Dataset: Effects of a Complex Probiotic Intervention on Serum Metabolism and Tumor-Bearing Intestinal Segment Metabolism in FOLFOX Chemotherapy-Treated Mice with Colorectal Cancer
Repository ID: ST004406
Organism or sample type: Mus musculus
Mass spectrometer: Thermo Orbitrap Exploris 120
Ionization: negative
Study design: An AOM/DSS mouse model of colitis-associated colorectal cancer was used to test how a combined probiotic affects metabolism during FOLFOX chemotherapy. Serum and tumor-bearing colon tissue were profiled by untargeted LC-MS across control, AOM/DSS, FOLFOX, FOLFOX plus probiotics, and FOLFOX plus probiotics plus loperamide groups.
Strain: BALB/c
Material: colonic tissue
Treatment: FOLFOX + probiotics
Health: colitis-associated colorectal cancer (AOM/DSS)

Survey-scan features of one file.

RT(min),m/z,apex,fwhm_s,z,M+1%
3.98,82.954,2.0e5,18,-,-
3.98,130.014,7.3e4,5,-,-
3.99,196.909,1.4e5,3,-,-
3.99,414.837,1.1e5,4,-,-
3.99,337.857,1.0e5,5,-,-
3.99,437.289,6.0e4,66,-,-
3.99,390.293,5.3e4,66,-,-
4.00,156.926,5.6e5,5,-,-
4.00,198.918,4.7e5,4,-,-
4.00,79.957,4.2e5,2,-,-
4.00,176.933,4.1e5,5,-,-
4.00,175.936,3.3e5,5,-,-
4.00,316.859,3.0e5,4,-,-
4.00,238.879,2.2e5,5,-,-
4.00,178.912,2.1e5,3,-,-
4.00,256.889,1.6e5,4,-,-
4.00,1116.221,1.5e5,3,-,-
4.00,196.911,1.5e5,4,-,-
4.00,237.882,1.3e5,3,-,-
4.00,356.831,1.2e5,3,-,-
4.00,197.921,1.2e5,4,-,-
4.00,138.970,1.0e5,4,-,-
4.00,412.798,9.4e4,3,-,-
4.00,312.880,8.4e4,5,-,-
4.00,114.936,6.3e4,36,-,-
4.01,198.927,3.3e5,4,-,-
4.01,179.882,2.6e5,4,-,-
4.01,390.860,2.3e5,3,-,-
4.01,625.802,1.7e5,3,-,-
4.01,374.842,1.0e5,3,-,-
4.01,356.887,9.2e4,5,-,-
4.03,330.850,6.2e5,4,-,-
4.03,412.843,5.9e5,4,-,-
4.03,316.871,3.5e5,4,-,-
4.03,234.879,2.5e5,5,-,-
4.03,220.938,2.4e5,6,-,-
4.03,315.863,2.0e5,3,-,-
4.03,218.913,1.9e5,5,-,-
4.03,276.841,1.4e5,3,-,-
4.03,332.846,1.3e5,4,-,-
4.03,740.796,1.3e5,3,-,-
4.03,332.835,1.3e5,3,-,-
4.03,267.232,8.8e4,6,-,-
4.04,338.852,6.3e5,5,-,-
4.04,592.729,6.2e5,3,-,-
4.04,576.755,5.6e5,3,-,-
4.04,570.746,5.2e5,2,-,-
4.04,488.754,4.8e5,3,-,-
4.04,354.827,3.8e5,4,-,-
4.04,434.810,3.7e5,4,-,-
4.04,474.776,3.6e5,3,-,-
4.04,554.773,3.5e5,4,-,-
4.04,608.702,2.7e5,3,-,-
4.04,368.805,2.5e5,3,-,-
4.04,712.677,2.4e5,4,-,-
4.04,452.796,2.2e5,4,-,-
4.04,548.764,2.1e5,3,-,-
4.04,276.917,1.9e5,3,-,-
4.04,696.704,1.6e5,4,-,-
4.04,217.908,1.6e5,5,-,-
4.04,490.751,1.5e5,5,-,-
4.04,728.651,1.5e5,4,-,-
4.04,578.752,1.3e5,4,-,-
4.04,706.665,1.3e5,2,-,-
4.04,610.699,1.3e5,4,-,-
4.04,572.742,1.1e5,4,-,-
4.04,370.802,5.4e4,4,-,-
4.05,238.890,6.4e5,4,-,-
4.05,158.993,4.9e5,10,-,-
4.05,330.891,4.7e5,3,-,-
4.05,218.944,4.3e5,2,-,-
4.05,358.838,3.9e5,2,-,-
4.05,118.941,3.8e5,5,-,-
4.05,178.962,3.5e5,5,-,-
4.05,253.913,3.5e5,3,-,-
4.05,374.813,2.8e5,2,-,-
4.05,254.864,2.8e5,4,-,-
4.05,178.950,2.4e5,5,-,-
4.05,217.947,1.4e5,2,-,-
4.05,402.027,1.4e5,3,-,-
4.05,254.948,1.1e5,7,-,-
4.05,358.827,7.6e4,5,-,-
4.05,464.810,6.6e4,3,-,-
4.07,270.924,6.8e5,3,-,-
4.07,309.855,5.7e5,4,-,-
4.07,310.853,5.5e5,3,-,-
4.07,306.856,4.9e5,4,-,-
4.07,269.942,4.6e5,67,-,-
4.07,181.937,4.5e5,5,-,-
4.07,260.872,3.8e5,4,-,-
4.07,177.003,3.6e5,4,-,-
4.07,311.855,3.6e5,4,-,-
4.07,276.846,3.5e5,4,-,-
4.07,314.945,3.4e5,3,-,-
4.07,216.918,3.2e5,7,-,-
4.07,298.921,3.1e5,7,-,-
4.07,208.937,3.0e5,7,-,-
4.07,308.854,3.0e5,3,-,-
4.07,444.021,2.4e5,4,-,-
4.07,392.922,2.3e5,4,-,-
4.07,312.985,1.9e5,47,-,-
4.07,260.953,1.9e5,5,-,-
4.07,196.894,1.9e5,2,-,-
4.07,271.938,1.8e5,67,-,-
4.07,238.869,1.6e5,9,-,-
4.07,266.957,1.4e5,2,-,-
4.07,328.885,1.3e5,4,-,-
4.07,404.042,1.3e5,8,-,-
4.07,391.925,1.3e5,2,-,-
4.07,239.870,1.2e5,5,-,-
4.07,251.979,1.2e5,4,-,-
4.07,189.051,1.1e5,4,-,-
4.07,342.874,1.1e5,4,-,-
4.07,242.872,9.8e4,6,-,-
4.07,470.899,8.9e4,3,-,-
4.07,358.931,8.5e4,5,-,-
4.07,210.910,7.9e4,3,-,-
4.07,350.879,6.7e4,7,-,-
4.07,258.037,5.4e4,9,-,-
4.07,292.904,5.0e4,7,-,-
4.08,313.003,4.4e5,10,-,-
4.08,110.985,4.2e5,7,-,-
4.08,282.947,3.6e5,7,-,-
4.08,314.964,3.2e5,4,-,-
4.08,236.987,2.9e5,10,-,-
4.08,115.003,2.7e5,39,-,-
4.08,153.990,2.5e5,4,-,-
4.08,240.870,2.4e5,8,-,-
4.08,276.930,2.2e5,26,-,-
4.08,372.969,2.0e5,3,-,-
4.08,237.870,1.7e5,8,-,-
4.08,390.831,1.7e5,3,-,-
4.08,273.882,1.7e5,28,-,-
4.08,234.871,1.6e5,5,-,-
4.08,390.980,1.5e5,3,-,-
4.08,387.832,1.2e5,3,-,-
4.08,466.003,1.1e5,4,-,-
4.08,312.007,1.1e5,4,-,-
4.08,272.935,1.1e5,55,-,-
4.08,314.895,1.1e5,5,1,31
4.08,236.870,1.1e5,5,-,-
4.08,285.922,1.0e5,7,-,-
4.08,301.896,9.6e4,8,-,-
4.08,364.949,9.6e4,6,-,-
4.08,290.954,9.0e4,13,-,-
4.08,238.900,8.8e4,7,-,-
4.08,342.955,8.6e4,6,-,-
4.08,384.833,8.0e4,3,-,-
4.08,268.915,7.3e4,4,-,-
4.08,252.901,7.2e4,5,-,-
4.08,380.922,6.4e4,6,-,-
4.08,224.911,5.9e4,5,-,-
4.08,304.060,5.7e4,10,-,-
4.08,257.006,5.1e4,6,-,-
4.08,203.919,5.1e4,10,-,-
4.09,428.058,1.6e5,6,-,-
4.09,274.056,1.4e5,3,-,-
4.09,258.985,1.2e5,6,-,-
4.09,305.044,1.0e5,12,-,-
4.09,290.098,8.0e4,3,-,-
4.09,235.991,7.3e4,10,-,-
4.09,145.061,6.8e4,15,-,-
4.09,436.049,6.5e4,4,-,-
4.09,415.062,6.4e4,3,-,-
4.09,320.055,5.0e4,13,-,-
4.10,317.098,4.2e5,2,-,-
4.10,168.990,2.9e5,6,-,-
4.10,145.014,2.6e5,4,-,-
4.10,246.981,8.3e4,24,-,-
4.11,262.056,7.2e5,3,-,-
4.11,136.964,2.9e5,4,-,-
4.11,146.045,2.6e5,10,-,-
4.11,154.975,2.2e5,4,-,-
4.11,171.006,2.2e5,7,-,-
4.11,322.043,1.0e5,6,-,-
4.11,287.016,6.9e4,7,-,-
4.11,345.014,6.1e4,25,-,-
4.11,152.059,5.8e4,12,-,-
4.11,250.993,5.0e4,9,-,-
4.13,303.082,1.8e5,3,-,-
4.13,263.012,7.2e4,25,-,-
4.13,328.057,6.8e4,23,-,-
4.14,216.135,2.5e5,5,-,-
4.14,566.122,1.6e5,4,-,-
4.14,210.991,1.2e5,3,-,-
4.14,336.898,7.3e4,27,-,-
4.14,298.137,6.9e4,4,-,-
4.15,271.056,5.7e5,3,-,-
4.15,138.980,2.7e5,7,-,-
4.15,223.019,2.3e5,29,-,-
4.15,329.029,2.2e5,4,-,-
4.15,365.030,1.4e5,28,-,-
4.15,242.006,7.6e4,3,-,-
4.15,228.975,7.1e4,7,-,-
4.15,189.040,6.8e4,5,-,-
4.15,351.011,6.7e4,4,-,-
4.15,234.012,6.6e4,26,-,-
4.15,604.208,5.9e4,5,-,-
4.16,323.028,2.9e5,6,1,11
4.16,547.120,1.4e5,3,-,-
4.16,232.129,9.6e4,6,-,-
4.16,209.009,5.5e4,4,-,-
4.18,229.011,5.1e5,11,1,6
4.18,283.028,2.8e5,29,1,18
4.18,202.026,1.7e5,37,-,-
4.18,218.030,1.2e5,3,-,-
4.18,174.040,1.1e5,19,-,-
4.18,311.014,1.1e5,11,-,-
4.18,154.036,9.1e4,26,-,-
4.18,174.992,8.4e4,19,-,-
4.18,313.988,6.6e4,14,-,-
4.18,259.140,5.2e4,4,-,-
4.18,382.051,5.0e4,6,-,-
4.19,175.024,4.1e5,4,-,-
4.19,306.075,3.6e5,71,-,-
4.19,359.063,2.5e5,4,-,-
4.19,361.066,1.7e5,5,-,-
4.19,155.020,1.5e5,29,-,-
4.19,375.037,8.0e4,4,-,-
4.19,157.014,6.8e4,6,-,-
4.19,301.162,6.5e4,5,-,-
4.19,435.047,6.5e4,3,-,-
4.20,132.995,4.4e5,33,-,-
4.20,299.005,2.3e5,29,-,-
4.20,445.052,2.2e5,3,-,-
4.20,181.009,1.1e5,26,-,-
4.20,398.025,7.4e4,3,-,-
4.20,230.125,6.2e4,6,-,-
4.20,195.050,5.7e4,36,-,-
4.20,244.022,5.7e4,8,-,-
4.21,354.060,4.7e5,4,-,-
4.21,300.048,2.8e5,10,1,9
4.21,203.023,1.9e5,52,-,-
4.21,376.042,1.5e5,3,-,-
4.21,445.005,1.2e5,6,-,-
4.23,369.020,4.5e5,7,1,11
4.23,204.014,2.0e5,2,-,-
4.23,273.156,1.6e5,4,-,-
4.23,384.994,1.5e5,7,-,-
4.23,432.016,1.0e5,7,-,-
4.23,459.016,9.0e4,7,-,-
4.23,338.038,6.3e4,4,-,-
4.24,254.014,2.9e5,24,-,-
4.24,451.024,1.7e5,7,-,-
4.24,274.975,1.4e5,25,-,-
4.24,466.998,1.3e5,7,-,-
4.24,131.998,1.1e5,33,-,-
4.24,437.034,7.9e4,7,-,-
4.24,236.004,6.0e4,23,-,-
4.25,192.961,1.2e5,33,-,-
4.25,302.146,9.5e4,6,-,-
4.25,463.009,9.2e4,26,-,-
4.25,252.981,6.8e4,26,-,-
4.25,360.932,5.5e4,26,-,-
4.26,209.975,6.0e5,49,-,-
4.26,101.980,4.1e5,29,-,-
4.26,261.072,3.3e5,3,-,-
4.26,110.970,2.5e5,32,-,-
4.26,329.999,1.6e5,39,-,-
4.26,381.007,1.6e5,26,-,-
4.26,305.022,1.5e5,26,-,-
4.26,219.977,1.3e5,35,-,-
4.26,283.974,1.0e5,66,-,-
4.26,356.978,5.0e4,22,-,-
4.28,330.995,5.9e5,39,1,15
4.28,275.088,4.7e5,4,1,13
4.28,313.930,2.8e5,23,-,-
4.28,235.008,2.5e5,38,-,-
4.28,236.952,1.6e5,26,-,-
4.28,192.972,9.5e4,24,-,-
4.28,278.000,8.8e4,23,-,-
4.28,247.056,8.7e4,3,-,-
4.28,297.069,8.7e4,5,-,-
4.28,482.101,8.4e4,3,-,-
4.28,312.105,6.8e4,5,-,-
4.28,268.958,6.7e4,28,-,-
4.28,460.062,6.4e4,3,-,-
4.28,478.984,5.4e4,25,-,-
4.28,402.999,5.2e4,25,-,-
4.29,143.991,4.7e5,26,-,-
4.29,196.975,2.8e5,3,-,-
4.29,237.950,8.5e4,23,-,-
4.29,350.959,7.8e4,25,-,-
4.29,360.034,5.8e4,8,-,-
4.29,280.957,5.3e4,26,-,-
4.30,274.140,1.4e5,4,-,-
4.30,338.065,1.1e5,4,-,-
4.30,162.939,9.2e4,24,-,-
4.30,203.999,9.1e4,29,-,-
4.30,205.034,7.0e4,52,-,-
4.30,418.906,5.1e4,25,-,-
4.31,322.044,3.2e5,7,1,12
4.31,426.020,2.2e5,25,-,-
4.31,232.952,1.5e5,5,-,-
4.31,211.971,1.2e5,39,-,-
4.31,212.969,8.9e4,44,-,-
4.31,258.959,8.8e4,4,-,-
4.31,344.957,7.8e4,26,-,-
4.31,310.929,7.6e4,6,-,-
4.31,274.933,6.7e4,7,-,-
4.31,214.941,5.9e4,5,-,-
4.31,254.899,5.5e4,3,-,-
4.33,244.970,9.3e4,5,-,-
4.33,176.956,9.2e4,5,-,-
4.33,334.984,7.5e4,26,-,-
4.33,304.999,6.8e4,31,-,-
4.33,258.921,6.5e4,29,-,-
4.33,404.046,5.0e4,7,-,-
4.34,173.965,6.7e5,30,-,-
4.34,202.119,1.5e5,7,-,-
4.34,253.018,7.4e4,35,-,-
4.35,189.003,1.9e5,5,-,-
4.35,339.926,9.1e4,28,-,-
4.35,356.170,8.4e4,25,-,-
4.36,362.049,7.1e5,8,1,10
4.36,289.032,1.6e5,10,-,-
4.36,384.031,1.5e5,7,-,-
4.36,170.978,1.3e5,29,-,-
4.36,289.114,8.6e4,5,-,-
4.36,400.005,5.6e4,6,-,-
4.36,432.962,5.2e4,23,-,-
4.38,387.024,8.5e4,25,-,-
4.38,337.054,7.0e4,5,-,-
4.38,259.140,6.6e4,5,-,-
4.38,447.033,6.6e4,26,-,-
4.38,360.988,6.4e4,24,-,-
4.38,293.924,5.7e4,27,-,-
4.38,466.035,5.2e4,9,-,-
4.39,640.138,9.7e4,4,-,-
4.39,232.924,8.7e4,29,-,-
4.39,396.982,6.4e4,26,-,-
4.39,173.957,5.2e4,26,-,-
4.40,247.989,1.3e5,28,-,-
4.40,579.025,9.7e4,2,-,-
4.42,170.991,1.6e5,28,-,-
4.42,314.929,7.9e4,24,-,-
4.43,447.061,1.3e5,8,-,-
4.43,174.991,8.1e4,12,-,-
4.43,218.005,8.0e4,49,-,-
4.43,343.999,7.0e4,8,-,-
4.44,341.024,1.3e5,6,-,-
4.44,356.999,9.3e4,18,-,-
4.44,378.981,8.6e4,10,-,-
4.44,370.998,5.4e4,7,-,-
4.45,425.079,4.9e5,17,1,16
4.47,158.989,5.5e4,34,-,-
4.47,273.001,5.4e4,4,-,-
4.48,258.037,5.4e4,20,-,-
4.48,440.944,5.0e4,14,-,-
4.49,189.939,6.4e4,29,-,-
4.50,325.999,8.4e4,7,-,-
4.50,341.930,6.1e4,30,-,-
4.50,304.004,5.3e4,5,-,-
4.52,200.965,4.7e5,33,-,-
4.52,281.014,1.7e5,39,-,-
4.52,304.017,1.3e5,7,-,-
4.52,319.979,7.3e4,8,-,-
4.52,423.976,5.3e4,6,-,-
4.52,240.963,5.2e4,5,-,-
4.53,222.014,4.5e5,7,-,-
4.53,341.972,2.4e5,7,-,-
4.53,281.978,2.0e5,67,-,-
4.53,224.989,1.9e5,7,-,-
4.53,303.012,1.2e5,5,-,-
4.53,251.988,1.1e5,9,-,-
4.53,400.989,1.0e5,5,-,-
4.53,371.948,7.4e4,7,-,-
4.53,344.946,6.6e4,7,-,-
4.53,282.023,6.0e4,7,-,-
4.53,387.921,5.4e4,6,-,-
4.53,216.938,5.1e4,28,-,-
4.54,259.970,4.7e5,9,-,-
4.54,237.988,4.2e5,9,-,-
4.54,357.947,3.1e5,8,-,-
4.54,379.929,1.5e5,8,-,-
4.54,275.943,1.4e5,10,-,-
4.54,217.988,9.1e4,9,-,-
4.54,373.921,8.2e4,8,-,-
4.54,281.030,7.1e4,5,-,-
4.54,297.954,7.1e4,9,-,-
4.54,493.878,6.6e4,11,-,-
4.54,191.055,6.1e4,82,-,-
4.54,387.116,5.7e4,6,-,-
4.54,422.971,5.7e4,4,-,-
4.55,477.906,8.9e4,12,-,-
4.56,462.065,2.4e5,5,-,-
4.56,554.121,1.6e5,5,-,-
4.56,667.062,1.3e5,5,1,39
4.56,655.107,1.2e5,3,-,-
4.56,230.529,9.3e4,5,-,-
4.56,395.903,8.6e4,11,-,-
4.56,484.047,5.4e4,6,-,-
4.58,633.125,5.7e5,4,1,23
4.58,305.068,5.4e5,5,2,26
4.58,709.119,4.7e5,5,1,21
4.58,731.101,2.5e5,4,1,34
4.58,649.098,2.2e5,3,1,23
4.58,747.074,1.1e5,3,-,-
4.58,671.081,9.8e4,3,-,-
4.58,829.077,9.8e4,5,-,-
